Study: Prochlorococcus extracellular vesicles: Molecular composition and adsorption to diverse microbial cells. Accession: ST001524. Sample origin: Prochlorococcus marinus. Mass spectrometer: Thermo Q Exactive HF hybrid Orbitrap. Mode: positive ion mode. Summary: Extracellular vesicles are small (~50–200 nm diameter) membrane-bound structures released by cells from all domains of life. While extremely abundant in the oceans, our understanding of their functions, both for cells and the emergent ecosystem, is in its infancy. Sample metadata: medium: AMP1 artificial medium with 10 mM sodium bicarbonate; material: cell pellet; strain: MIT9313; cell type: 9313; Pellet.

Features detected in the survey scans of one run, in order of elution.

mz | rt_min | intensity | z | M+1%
225.021 | 11.62 | 1.9e5 | - | -
167.013 | 11.62 | 1.1e5 | - | -
184.075 | 11.62 | 9.9e4 | - | -
209.052 | 11.62 | 8.9e4 | - | -
198.010 | 11.62 | 7.6e4 | - | -
239.021 | 11.62 | 6.7e4 | - | -
176.139 | 11.64 | 2.2e5 | - | -
312.041 | 11.64 | 2.1e5 | - | -
396.037 | 11.64 | 2.0e5 | - | -
108.058 | 11.64 | 2.0e5 | - | -
122.007 | 11.64 | 1.3e5 | - | -
188.092 | 11.64 | 1.1e5 | - | -
169.097 | 11.64 | 1.1e5 | - | -
391.094 | 11.64 | 1.1e5 | - | -
177.114 | 11.64 | 9.9e4 | - | -
849.190 | 11.64 | 9.2e4 | - | -
273.148 | 11.64 | 9.1e4 | - | -
178.098 | 11.64 | 8.8e4 | - | -
587.229 | 11.64 | 8.6e4 | - | -
269.011 | 11.64 | 7.3e4 | - | -
183.033 | 11.64 | 7.0e4 | - | -
166.083 | 11.64 | 6.7e4 | - | -
511.162 | 11.65 | 7.4e5 | 1 | 30
566.115 | 11.65 | 1.5e5 | - | -
420.057 | 11.65 | 1.4e5 | - | -
200.042 | 11.65 | 1.4e5 | - | -
201.039 | 11.65 | 1.3e5 | - | -
186.124 | 11.65 | 1.3e5 | - | -
403.030 | 11.65 | 1.2e5 | - | -
379.025 | 11.65 | 1.2e5 | - | -
703.131 | 11.65 | 9.6e4 | - | -
113.035 | 11.65 | 9.5e4 | - | -
161.092 | 11.65 | 8.5e4 | - | -
155.093 | 11.65 | 8.4e4 | - | -
398.070 | 11.65 | 7.5e4 | - | -
181.048 | 11.65 | 7.5e4 | - | -
167.082 | 11.65 | 6.8e4 | - | -
191.093 | 11.65 | 6.8e4 | - | -
123.092 | 11.65 | 6.6e4 | - | -
217.130 | 11.67 | 5.3e5 | - | -
131.118 | 11.67 | 4.5e5 | - | -
497.146 | 11.67 | 1.8e5 | - | -
287.171 | 11.67 | 1.3e5 | - | -
137.000 | 11.67 | 1.1e5 | - | -
91.055 | 11.67 | 1.0e5 | - | -
378.116 | 11.67 | 7.9e4 | - | -
178.109 | 11.67 | 7.4e4 | - | -
113.083 | 11.67 | 6.9e4 | - | -
339.045 | 11.68 | 6.8e5 | 1 | 12
146.092 | 11.68 | 4.5e5 | - | -
387.075 | 11.68 | 3.5e5 | 1 | 21
154.026 | 11.68 | 3.0e5 | - | -
128.954 | 11.68 | 2.0e5 | - | -
812.140 | 11.68 | 1.3e5 | - | -
358.059 | 11.68 | 1.0e5 | - | -
124.051 | 11.68 | 9.8e4 | - | -
141.077 | 11.68 | 9.1e4 | - | -
168.077 | 11.68 | 8.4e4 | - | -
185.092 | 11.68 | 8.0e4 | - | -
810.132 | 11.68 | 7.8e4 | - | -
95.025 | 11.68 | 7.1e4 | - | -
552.090 | 11.70 | 2.4e5 | 1 | 39
100.040 | 11.70 | 1.5e5 | - | -
396.126 | 11.70 | 1.5e5 | - | -
178.026 | 11.70 | 1.2e5 | - | -
342.166 | 11.70 | 9.6e4 | - | -
165.114 | 11.70 | 8.0e4 | - | -
180.113 | 11.70 | 7.4e4 | - | -
88.087 | 11.70 | 7.0e4 | - | -
242.629 | 11.71 | 9.0e4 | - | -
313.176 | 11.71 | 7.7e4 | - | -
116.011 | 11.71 | 7.0e4 | - | -
194.102 | 11.73 | 4.3e5 | - | -
693.135 | 11.73 | 1.0e5 | - | -
692.132 | 11.73 | 9.7e4 | - | -
270.148 | 11.73 | 9.0e4 | - | -
193.063 | 11.73 | 8.1e4 | - | -
172.037 | 11.75 | 3.0e5 | - | -
181.037 | 11.75 | 1.7e5 | - | -
335.073 | 11.75 | 1.4e5 | - | -
305.071 | 11.75 | 1.3e5 | - | -
226.056 | 11.75 | 9.1e4 | - | -
195.088 | 11.75 | 7.3e4 | - | -
140.068 | 11.76 | 5.6e5 | - | -
134.081 | 11.76 | 4.0e5 | - | -
699.160 | 11.76 | 3.9e5 | 2 | 67
163.071 | 11.76 | 3.6e5 | - | -
411.098 | 11.76 | 3.4e5 | - | -
690.155 | 11.76 | 3.3e5 | 2 | 72
297.120 | 11.76 | 2.8e5 | - | -
239.139 | 11.76 | 2.6e5 | - | -
695.682 | 11.76 | 2.2e5 | 2 | 44
770.211 | 11.76 | 2.2e5 | 1 | 53
792.181 | 11.76 | 1.8e5 | 1 | 66
172.072 | 11.76 | 1.8e5 | - | -
401.070 | 11.76 | 1.7e5 | - | -
718.194 | 11.76 | 1.5e5 | 2 | 101
785.293 | 11.76 | 1.3e5 | - | -
391.284 | 11.76 | 9.1e4 | - | -
316.088 | 11.76 | 7.3e4 | - | -
490.089 | 11.76 | 7.0e4 | - | -
694.179 | 11.78 | 8.2e5 | 2 | 81
536.150 | 11.78 | 8.0e5 | 1 | 52
204.087 | 11.78 | 7.8e5 | - | -
349.132 | 11.78 | 6.8e5 | - | -
522.203 | 11.78 | 6.7e5 | 1 | 20
707.711 | 11.78 | 4.0e5 | 1 | 34
99.045 | 11.78 | 3.9e5 | - | -
424.130 | 11.78 | 3.9e5 | - | -
190.071 | 11.78 | 3.5e5 | - | -
676.206 | 11.78 | 3.2e5 | 1 | 26
697.126 | 11.78 | 2.9e5 | 1 | 31
527.159 | 11.78 | 2.7e5 | - | -
705.164 | 11.78 | 2.3e5 | 2 | 82
743.186 | 11.78 | 2.3e5 | - | -
704.715 | 11.78 | 2.0e5 | - | -
162.076 | 11.78 | 1.6e5 | - | -
843.203 | 11.78 | 1.5e5 | - | -
659.179 | 11.78 | 1.5e5 | - | -
759.164 | 11.78 | 1.5e5 | - | -
257.147 | 11.78 | 1.4e5 | - | -
497.126 | 11.78 | 1.3e5 | - | -
298.112 | 11.78 | 1.3e5 | - | -
387.087 | 11.78 | 1.3e5 | - | -
298.077 | 11.78 | 1.1e5 | - | -
184.046 | 11.78 | 9.9e4 | - | -
692.634 | 11.78 | 9.3e4 | - | -
301.114 | 11.78 | 9.1e4 | - | -
208.046 | 11.78 | 9.0e4 | - | -
785.186 | 11.78 | 8.4e4 | - | -
428.088 | 11.78 | 7.9e4 | - | -
479.116 | 11.78 | 7.8e4 | - | -
81.034 | 11.78 | 7.7e4 | - | -
715.198 | 11.78 | 7.7e4 | - | -
257.051 | 11.78 | 7.5e4 | - | -
342.140 | 11.79 | 8.1e5 | 1 | 15
286.077 | 11.79 | 6.6e5 | 1 | 17
422.097 | 11.79 | 5.9e5 | 1 | 18
259.081 | 11.79 | 4.2e5 | - | -
523.121 | 11.79 | 3.9e5 | 2 | 74
138.055 | 11.79 | 3.0e5 | - | -
267.083 | 11.79 | 2.4e5 | - | -
271.081 | 11.79 | 2.3e5 | - | -
729.190 | 11.79 | 2.2e5 | 1 | 48
681.650 | 11.79 | 1.5e5 | - | -
404.140 | 11.79 | 1.3e5 | - | -
447.146 | 11.79 | 1.3e5 | - | -
545.157 | 11.79 | 1.2e5 | - | -
505.176 | 11.79 | 1.0e5 | - | -
219.061 | 11.79 | 9.7e4 | - | -
146.045 | 11.79 | 9.5e4 | - | -
338.342 | 11.79 | 9.2e4 | - | -
354.108 | 11.81 | 7.1e5 | 2 | 48
723.187 | 11.81 | 6.6e5 | 1 | 28
448.166 | 11.81 | 5.4e5 | 1 | 14
533.657 | 11.81 | 5.3e5 | - | -
307.102 | 11.81 | 5.2e5 | - | -
168.065 | 11.81 | 5.0e5 | - | -
109.029 | 11.81 | 5.0e5 | - | -
769.210 | 11.81 | 4.7e5 | - | -
867.283 | 11.81 | 4.6e5 | 2 | 82
791.179 | 11.81 | 3.5e5 | - | -
177.051 | 11.81 | 2.9e5 | - | -
685.240 | 11.81 | 2.7e5 | - | -
115.039 | 11.81 | 2.3e5 | - | -
277.092 | 11.81 | 1.5e5 | - | -
523.187 | 11.81 | 1.2e5 | - | -
335.082 | 11.81 | 1.1e5 | - | -
875.272 | 11.81 | 9.7e4 | - | -
536.652 | 11.82 | 5.2e5 | 2 | 81
101.024 | 11.82 | 1.7e5 | - | -
186.076 | 11.82 | 1.6e5 | - | -
94.547 | 11.82 | 1.2e5 | - | -
190.119 | 11.82 | 8.8e4 | - | -
88.040 | 11.82 | 8.3e4 | - | -
273.082 | 11.82 | 7.7e4 | - | -
704.214 | 11.84 | 4.4e5 | 1 | 34
362.097 | 11.84 | 3.1e5 | 2 | 28
470.135 | 11.84 | 1.6e5 | - | -
425.113 | 11.84 | 1.2e5 | - | -
368.094 | 11.84 | 1.1e5 | - | -
425.131 | 11.84 | 9.8e4 | - | -
173.092 | 11.84 | 8.1e4 | - | -
144.066 | 11.84 | 7.8e4 | - | -
621.663 | 11.85 | 1.8e5 | - | -
418.111 | 11.85 | 1.6e5 | - | -
129.077 | 11.85 | 1.6e5 | - | -
698.228 | 11.85 | 1.3e5 | - | -
350.135 | 11.85 | 1.1e5 | - | -
181.083 | 11.85 | 1.1e5 | - | -
207.061 | 11.85 | 1.0e5 | - | -
467.641 | 11.85 | 9.3e4 | - | -
438.069 | 11.85 | 8.2e4 | - | -
202.071 | 11.85 | 8.1e4 | - | -
174.087 | 11.87 | 1.5e5 | - | -
609.678 | 11.88 | 5.7e5 | 2 | 59
620.662 | 11.88 | 2.6e5 | - | -
459.652 | 11.88 | 1.9e5 | - | -
94.546 | 11.88 | 1.8e5 | - | -
527.640 | 11.88 | 1.6e5 | - | -
167.048 | 11.88 | 1.4e5 | - | -
176.139 | 11.90 | 4.2e5 | - | -
769.751 | 11.90 | 3.4e5 | 2 | 54
202.180 | 11.90 | 3.2e5 | - | -
184.083 | 11.90 | 3.0e5 | - | -
832.293 | 11.90 | 2.7e5 | 1 | 45
130.098 | 11.90 | 2.6e5 | - | -
780.736 | 11.90 | 2.5e5 | 2 | 86
256.058 | 11.90 | 2.3e5 | - | -
607.634 | 11.90 | 1.8e5 | - | -
598.693 | 11.90 | 1.6e5 | 2 | 83
877.234 | 11.90 | 1.6e5 | 1 | 85
608.636 | 11.90 | 1.4e5 | - | -
280.150 | 11.90 | 1.4e5 | - | -
617.666 | 11.90 | 1.2e5 | - | -
692.646 | 11.90 | 1.1e5 | - | -
115.557 | 11.90 | 1.0e5 | - | -
99.092 | 11.90 | 1.0e5 | - | -
854.263 | 11.91 | 5.2e5 | 1 | 50
534.128 | 11.91 | 2.0e5 | - | -
703.182 | 11.91 | 1.3e5 | 2 | 61
158.081 | 11.91 | 1.2e5 | - | -
865.741 | 11.91 | 1.2e5 | - | -
702.175 | 11.91 | 1.1e5 | - | -
156.113 | 11.91 | 7.7e4 | - | -
205.074 | 11.93 | 6.1e5 | - | -
528.124 | 11.93 | 5.9e5 | 1 | 22
621.164 | 11.93 | 2.3e5 | - | -
465.120 | 11.93 | 1.2e5 | - | -
778.697 | 11.93 | 8.5e4 | - | -
190.107 | 11.94 | 4.9e5 | - | -
409.140 | 11.94 | 3.4e5 | - | -
608.136 | 11.94 | 1.5e5 | - | -
203.053 | 11.94 | 1.5e5 | - | -
683.205 | 11.94 | 1.2e5 | 2 | 123
226.180 | 11.94 | 1.2e5 | - | -
692.147 | 11.94 | 1.1e5 | - | -
157.097 | 11.94 | 9.6e4 | - | -
175.108 | 11.96 | 3.8e5 | - | -
876.233 | 11.96 | 2.3e5 | - | -
712.158 | 11.96 | 1.5e5 | 1 | 57
411.066 | 11.96 | 1.0e5 | - | -
464.117 | 11.97 | 6.0e5 | - | -
387.199 | 11.97 | 5.1e5 | - | -
86.061 | 11.97 | 3.7e5 | - | -
659.200 | 11.97 | 3.7e5 | 1 | 44
242.223 | 11.97 | 2.2e5 | - | -
697.149 | 11.97 | 1.8e5 | 1 | 66
268.250 | 11.97 | 1.1e5 | - | -
161.082 | 11.97 | 1.1e5 | - | -
370.053 | 11.97 | 9.5e4 | - | -
180.062 | 11.97 | 9.2e4 | - | -
205.575 | 11.97 | 9.1e4 | - | -
400.244 | 11.97 | 8.0e4 | - | -
361.173 | 11.99 | 2.4e5 | - | -
850.189 | 11.99 | 1.1e5 | - | -
136.590 | 11.99 | 9.5e4 | - | -
95.025 | 11.99 | 8.7e4 | - | -
681.172 | 12.00 | 5.0e5 | 1 | 60
194.085 | 12.00 | 4.1e5 | - | -
286.151 | 12.00 | 3.6e5 | - | -
517.093 | 12.00 | 1.6e5 | - | -
828.222 | 12.00 | 1.5e5 | - | -
154.134 | 12.00 | 1.3e5 | - | -
334.161 | 12.00 | 1.3e5 | - | -
559.159 | 12.00 | 1.2e5 | - | -
189.087 | 12.02 | 4.1e5 | - | -
275.099 | 12.02 | 3.3e5 | - | -
176.139 | 12.02 | 2.2e5 | - | -
257.147 | 12.02 | 2.1e5 | - | -
278.081 | 12.02 | 2.0e5 | - | -
151.068 | 12.02 | 1.9e5 | - | -
175.072 | 12.02 | 1.8e5 | - | -
229.191 | 12.02 | 1.4e5 | - | -
156.138 | 12.02 | 1.2e5 | - | -
183.064 | 12.02 | 1.1e5 | - | -
148.122 | 12.02 | 9.0e4 | - | -
107.061 | 12.03 | 2.5e5 | - | -
85.042 | 12.03 | 1.7e5 | - | -
141.085 | 12.03 | 8.1e4 | - | -
131.034 | 12.05 | 6.3e5 | - | -
183.070 | 12.05 | 3.7e5 | - | -
147.596 | 12.05 | 3.5e5 | - | -
594.401 | 12.05 | 3.4e5 | 1 | 45
148.527 | 12.05 | 3.2e5 | - | -
131.048 | 12.05 | 3.1e5 | - | -
341.062 | 12.05 | 2.3e5 | - | -
475.121 | 12.05 | 1.4e5 | 2 | 79
155.081 | 12.05 | 1.3e5 | - | -
851.192 | 12.05 | 1.1e5 | - | -
572.652 | 12.05 | 9.4e4 | - | -
206.077 | 12.06 | 7.0e5 | 1 | 12
172.060 | 12.06 | 6.2e5 | - | -
227.034 | 12.06 | 5.1e5 | - | -
486.086 | 12.06 | 3.4e5 | 1 | 28
655.131 | 12.06 | 2.9e5 | - | -
140.045 | 12.06 | 2.9e5 | - | -
480.114 | 12.06 | 2.7e5 | - | -
270.094 | 12.06 | 2.4e5 | - | -
276.119 | 12.06 | 2.2e5 | - | -
656.132 | 12.06 | 2.2e5 | - | -
447.347 | 12.06 | 1.7e5 | - | -
359.148 | 12.06 | 1.7e5 | - | -
204.049 | 12.06 | 1.6e5 | - | -
657.129 | 12.06 | 1.5e5 | - | -
224.043 | 12.06 | 1.5e5 | - | -
671.107 | 12.06 | 1.4e5 | - | -
340.099 | 12.06 | 1.4e5 | - | -
611.189 | 12.06 | 1.4e5 | 1 | 31
508.088 | 12.06 | 1.4e5 | - | -
226.038 | 12.06 | 1.3e5 | - | -
349.033 | 12.06 | 1.2e5 | - | -
299.073 | 12.06 | 1.2e5 | - | -
649.137 | 12.06 | 1.2e5 | - | -
150.076 | 12.06 | 1.1e5 | - | -
693.077 | 12.06 | 1.0e5 | - | -
137.071 | 12.06 | 1.0e5 | - | -
294.060 | 12.06 | 9.2e4 | - | -
268.061 | 12.08 | 5.6e5 | 1 | 10
633.161 | 12.08 | 4.6e5 | 1 | 58
295.114 | 12.08 | 4.3e5 | - | -
146.081 | 12.08 | 3.0e5 | - | -
229.067 | 12.08 | 2.7e5 | - | -
126.055 | 12.08 | 2.7e5 | - | -
133.061 | 12.08 | 2.3e5 | - | -
833.139 | 12.08 | 1.9e5 | - | -
780.211 | 12.08 | 1.7e5 | - | -
443.083 | 12.08 | 1.7e5 | - | -
677.098 | 12.08 | 1.7e5 | 1 | 64
609.211 | 12.08 | 1.6e5 | - | -
180.098 | 12.08 | 1.4e5 | - | -
476.121 | 12.08 | 1.3e5 | - | -
357.027 | 12.08 | 1.2e5 | - | -
398.041 | 12.08 | 1.2e5 | - | -
336.053 | 12.08 | 1.1e5 | 1 | 30
486.608 | 12.08 | 9.3e4 | - | -
213.094 | 12.08 | 8.6e4 | - | -
351.033 | 12.08 | 7.1e4 | - | -
233.038 | 12.09 | 4.2e5 | - | -
188.067 | 12.09 | 2.4e5 | - | -
170.043 | 12.09 | 1.4e5 | - | -
82.066 | 12.09 | 1.2e5 | - | -
111.044 | 12.09 | 1.0e5 | - | -
243.006 | 12.09 | 9.9e4 | - | -
85.052 | 12.09 | 9.4e4 | - | -
169.097 | 12.09 | 8.0e4 | - | -
192.024 | 12.11 | 3.0e5 | - | -
380.079 | 12.11 | 2.5e5 | - | -
502.083 | 12.11 | 2.0e5 | - | -
332.562 | 12.11 | 1.9e5 | - | -
111.067 | 12.11 | 1.9e5 | - | -
263.106 | 12.11 | 1.7e5 | - | -
270.148 | 12.11 | 1.1e5 | - | -
112.040 | 12.11 | 9.2e4 | - | -
132.077 | 12.11 | 8.5e4 | - | -
143.120 | 12.11 | 7.8e4 | - | -
560.633 | 12.11 | 7.7e4 | - | -
361.047 | 12.11 | 7.6e4 | - | -
250.051 | 12.13 | 7.8e5 | 1 | 8
140.068 | 12.13 | 6.0e5 | - | -
156.042 | 12.13 | 2.4e5 | - | -
128.071 | 12.13 | 1.7e5 | - | -
124.059 | 12.13 | 1.4e5 | - | -
193.109 | 12.13 | 1.1e5 | - | -
308.040 | 12.13 | 1.0e5 | - | -
231.083 | 12.13 | 7.0e4 | - | -
187.108 | 12.13 | 6.6e4 | - | -
292.063 | 12.14 | 2.7e5 | 1 | 24
104.107 | 12.14 | 2.3e5 | - | -
641.115 | 12.14 | 1.4e5 | - | -
232.166 | 12.14 | 1.3e5 | - | -
105.043 | 12.14 | 1.1e5 | - | -
170.129 | 12.14 | 9.6e4 | - | -
310.126 | 12.14 | 9.5e4 | - | -
206.103 | 12.14 | 9.2e4 | - | -
347.156 | 12.14 | 9.1e4 | - | -
315.203 | 12.14 | 8.0e4 | - | -
472.090 | 12.16 | 3.8e5 | 1 | 48
142.061 | 12.16 | 3.7e5 | - | -
128.082 | 12.16 | 3.4e5 | - | -
450.121 | 12.16 | 3.0e5 | - | -
317.063 | 12.16 | 2.2e5 | - | -
619.144 | 12.16 | 1.8e5 | - | -
331.209 | 12.16 | 1.3e5 | - | -
273.148 | 12.16 | 1.1e5 | - | -
122.097 | 12.16 | 6.6e4 | - | -
325.049 | 12.17 | 6.3e5 | 1 | 17
305.064 | 12.17 | 3.0e5 | - | -
88.051 | 12.17 | 2.4e5 | - | -
319.045 | 12.17 | 1.7e5 | - | -
605.128 | 12.17 | 1.4e5 | - | -
312.041 | 12.17 | 1.4e5 | - | -
366.064 | 12.17 | 8.9e4 | - | -
120.056 | 12.17 | 6.6e4 | - | -
304.069 | 12.20 | 4.0e5 | - | -
393.156 | 12.20 | 1.2e5 | - | -
613.082 | 12.20 | 1.1e5 | - | -
233.124 | 12.20 | 1.0e5 | - | -
142.120 | 12.20 | 8.6e4 | - | -
480.056 | 12.20 | 6.7e4 | - | -
